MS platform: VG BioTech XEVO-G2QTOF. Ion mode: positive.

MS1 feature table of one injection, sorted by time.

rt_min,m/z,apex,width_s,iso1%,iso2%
13.59,130.009,2.4e2,10,-,-
13.59,154.990,2.6e2,6,-,-
13.59,131.930,1.8e2,11,-,-
13.60,96.963,1.8e2,4,-,-
13.60,169.980,1.6e2,2,-,-
13.61,184.985,4.5e2,5,-,-
13.61,117.932,2.6e2,3,-,-
13.62,161.969,2.3e2,2,-,-
13.62,164.949,1.6e2,4,-,-
13.62,193.934,1.2e2,2,-,-
13.62,182.963,2.0e2,6,-,-
13.62,146.933,1.6e2,4,-,-
13.63,258.886,2.6e2,1,-,-
13.63,153.127,1.5e2,5,-,-
13.63,157.997,1.3e2,4,-,-
13.63,193.928,1.2e2,5,-,-
13.63,169.977,1.3e2,3,-,-
13.64,142.960,5.1e2,15,-,-
13.67,156.961,1.4e2,3,-,-
13.68,145.932,3.5e2,3,-,-
13.68,258.882,1.9e2,6,-,-
13.68,116.947,1.7e2,3,-,-
13.68,145.955,2.2e2,10,-,-
13.69,117.935,4.1e2,7,-,-
13.69,164.950,1.6e2,2,-,-
13.69,146.940,2.3e2,12,-,-
13.70,136.948,1.6e2,2,-,-
13.70,263.863,1.2e2,6,-,-
13.70,183.986,1.2e2,2,-,-
13.71,163.940,5.0e2,16,-,-
13.71,156.963,1.9e2,3,-,-
13.71,182.965,1.6e2,2,-,-
13.72,97.968,4.5e2,13,-,-
13.72,180.989,1.4e2,3,-,-
13.72,140.995,1.4e2,1,-,-
13.72,149.931,1.3e2,4,-,-
13.72,146.935,3.5e2,7,-,-
13.72,223.067,1.4e2,2,-,-
13.73,117.932,3.0e2,5,-,-
13.73,154.965,2.1e2,3,-,-
13.73,100.928,1.3e2,2,-,-
13.73,246.861,1.2e2,3,-,-
13.74,186.981,1.8e2,7,-,-
13.75,187.963,1.6e2,8,-,-
13.75,126.974,1.4e2,2,-,-
13.75,258.888,2.8e2,3,-,-
13.75,171.991,2.1e2,1,-,-
13.75,107.952,1.9e2,8,-,-
13.76,182.960,3.2e2,8,-,-
13.76,147.930,1.8e2,1,-,-
13.76,169.976,1.4e2,2,-,-
13.77,144.981,1.2e2,3,-,-
13.77,193.926,1.5e2,7,-,-
13.78,140.994,1.4e2,5,-,-
13.78,164.947,3.0e2,4,-,-
13.79,184.966,1.5e2,5,-,-
13.82,131.969,1.4e2,6,-,-
13.82,258.882,1.3e2,4,-,-
13.82,146.938,3.4e2,5,-,-
13.82,157.998,1.9e2,7,-,-
13.83,184.983,2.8e2,7,20,-
13.83,235.872,1.8e2,4,-,-
13.83,131.930,1.6e2,4,-,-
13.83,136.953,3.7e2,6,-,-
13.86,89.939,1.8e2,2,-,-
13.86,187.960,2.0e2,2,-,-
13.87,117.934,3.8e2,5,-,-
13.87,156.962,1.2e2,3,-,-
13.88,131.928,1.3e2,2,-,-
13.89,161.970,2.0e2,5,-,-
13.89,146.936,4.6e2,6,-,-
13.89,163.943,3.4e2,3,-,-
13.91,142.961,6.1e2,4,-,-
13.91,139.963,5.2e2,17,-,-
13.91,145.957,1.6e2,3,-,-
13.92,159.966,6.2e2,4,-,-
13.92,184.982,2.6e2,2,-,-
13.92,146.930,1.7e2,4,-,-
13.92,186.982,1.4e2,5,-,-
13.93,158.006,1.7e2,2,-,-
13.93,156.966,2.0e2,3,-,-
13.93,193.928,1.2e2,4,-,-
13.94,107.949,2.6e2,4,-,-
13.94,241.877,1.3e2,4,-,-
13.97,276.896,1.3e2,4,-,-
13.97,147.930,1.2e2,2,-,-
13.97,186.978,1.8e2,4,-,-
13.98,182.960,1.6e2,7,-,-
13.98,154.964,1.5e2,4,-,-
13.98,187.963,1.5e2,4,-,-
13.98,142.959,3.3e2,3,-,-
13.99,107.952,2.4e2,4,-,-
14.00,96.960,2.1e2,8,-,-
14.00,111.967,1.3e2,3,-,-
14.00,154.968,1.8e2,5,-,-
14.00,136.956,1.4e2,5,-,-
14.01,146.938,3.3e2,14,-,-
14.02,100.929,1.9e2,3,-,-
14.02,154.964,1.7e2,1,-,-
14.03,158.002,3.0e2,18,-,-
